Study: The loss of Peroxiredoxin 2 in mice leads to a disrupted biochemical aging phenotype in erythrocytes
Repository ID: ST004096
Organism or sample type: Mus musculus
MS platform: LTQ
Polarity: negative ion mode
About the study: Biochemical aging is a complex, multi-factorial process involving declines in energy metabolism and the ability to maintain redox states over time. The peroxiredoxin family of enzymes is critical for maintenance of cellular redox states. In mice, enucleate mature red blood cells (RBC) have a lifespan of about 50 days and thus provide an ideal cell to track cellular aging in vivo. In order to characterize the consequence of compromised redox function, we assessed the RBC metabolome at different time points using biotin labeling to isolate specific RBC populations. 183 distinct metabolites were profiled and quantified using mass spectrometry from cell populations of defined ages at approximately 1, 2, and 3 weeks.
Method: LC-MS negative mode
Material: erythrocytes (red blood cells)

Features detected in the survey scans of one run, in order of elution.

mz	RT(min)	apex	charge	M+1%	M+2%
888.0	6.21	8.0e3	-	-	-
382.4	6.21	6.3e3	-	-	-
902.8	6.21	6.2e3	-	-	-
439.6	6.21	4.6e3	-	-	-
652.7	6.21	4.3e3	-	-	-
422.6	6.21	4.1e3	-	-	-
380.5	6.21	3.8e3	-	-	-
379.2	6.21	3.2e3	-	-	-
765.6	6.21	3.0e3	-	-	-
390.9	6.21	2.2e3	-	-	-
569.8	6.21	8.3e3	-	-	-
880.4	6.21	7.3e3	-	-	-
709.0	6.21	7.0e3	-	-	-
855.5	6.21	5.9e3	1	77	-
371.3	6.21	5.4e3	-	-	-
354.4	6.21	5.2e3	-	-	-
460.8	6.21	5.1e3	-	-	-
732.6	6.21	4.2e3	-	-	-
675.7	6.21	4.1e3	-	-	-
667.5	6.21	3.7e3	-	-	-
462.5	6.21	3.2e3	-	-	-
491.4	6.21	2.1e3	-	-	-
440.2	6.21	2.1e3	-	-	-
858.7	6.22	1.4e4	-	-	-
722.6	6.22	1.2e4	-	-	-
197.2	6.22	9.1e3	-	-	-
583.6	6.22	6.8e3	-	-	-
794.5	6.22	5.7e3	-	-	-
608.6	6.22	5.3e3	-	-	-
694.5	6.22	4.8e3	-	-	-
806.4	6.22	3.9e3	-	-	-
247.1	6.22	3.8e3	-	-	-
336.4	6.22	3.7e3	-	-	-
609.2	6.22	3.7e3	-	-	-
329.8	6.22	8.5e3	-	-	-
160.2	6.22	7.9e3	-	-	-
840.1	6.22	7.5e3	-	-	-
408.6	6.22	7.2e3	-	-	-
822.2	6.22	6.1e3	1	44	-
808.2	6.22	5.6e3	-	-	-
427.3	6.22	5.0e3	-	-	-
807.2	6.22	3.7e3	-	-	-
908.0	6.22	2.8e3	-	-	-
357.2	6.23	1.2e4	-	-	-
871.2	6.23	1.2e4	-	-	-
848.3	6.23	1.2e4	-	-	-
867.8	6.23	8.9e3	-	-	-
415.3	6.23	8.5e3	-	-	-
348.5	6.23	7.6e3	-	-	-
204.3	6.23	7.0e3	-	-	-
386.0	6.23	6.6e3	-	-	-
879.3	6.23	5.4e3	-	-	-
896.2	6.23	4.7e3	-	-	-
645.6	6.23	4.6e3	-	-	-
424.4	6.23	4.1e3	-	-	-
413.5	6.23	3.8e3	-	-	-
437.5	6.23	3.7e3	-	-	-
890.3	6.23	2.6e3	-	-	-
667.9	6.23	2.5e3	-	-	-
376.1	6.23	2.5e3	-	-	-
653.7	6.23	2.2e3	-	-	-
828.3	6.23	1.8e3	-	-	-
715.6	6.23	1.6e3	-	-	-
373.1	6.24	1.5e4	-	-	-
152.2	6.24	1.4e4	-	-	-
817.5	6.24	1.1e4	-	-	-
570.2	6.24	9.8e3	1	40	-
386.9	6.24	7.2e3	-	-	-
803.5	6.24	7.1e3	-	-	-
314.3	6.24	6.8e3	-	-	-
863.4	6.24	5.5e3	1	51	-
439.3	6.24	5.4e3	-	-	-
483.7	6.24	3.7e3	-	-	-
892.1	6.24	2.9e3	-	-	-
837.9	6.24	2.8e3	-	-	-
266.2	6.24	1.7e3	-	-	-
554.6	6.24	1.7e3	-	-	-
324.3	6.25	1.1e4	-	-	-
372.3	6.25	1.1e4	-	-	-
774.7	6.25	8.2e3	-	-	-
802.4	6.25	7.8e3	-	-	-
385.6	6.25	6.9e3	-	-	-
442.2	6.25	5.2e3	-	-	-
240.2	6.25	4.2e3	-	-	-
238.2	6.25	4.1e3	-	-	-
598.1	6.25	3.0e3	-	-	-
435.4	6.25	2.3e3	-	-	-
932.5	6.25	2.2e3	-	-	-
711.7	6.25	1.6e3	-	-	-
901.7	6.25	1.1e4	-	-	-
400.1	6.25	8.2e3	-	-	-
749.1	6.25	6.9e3	-	-	-
375.3	6.25	6.2e3	-	-	-
903.2	6.25	6.1e3	-	-	-
377.6	6.25	4.7e3	-	-	-
693.4	6.25	4.3e3	-	-	-
894.2	6.25	3.9e3	-	-	-
690.1	6.25	3.3e3	-	-	-
595.5	6.25	2.9e3	-	-	-
707.7	6.25	2.9e3	-	-	-
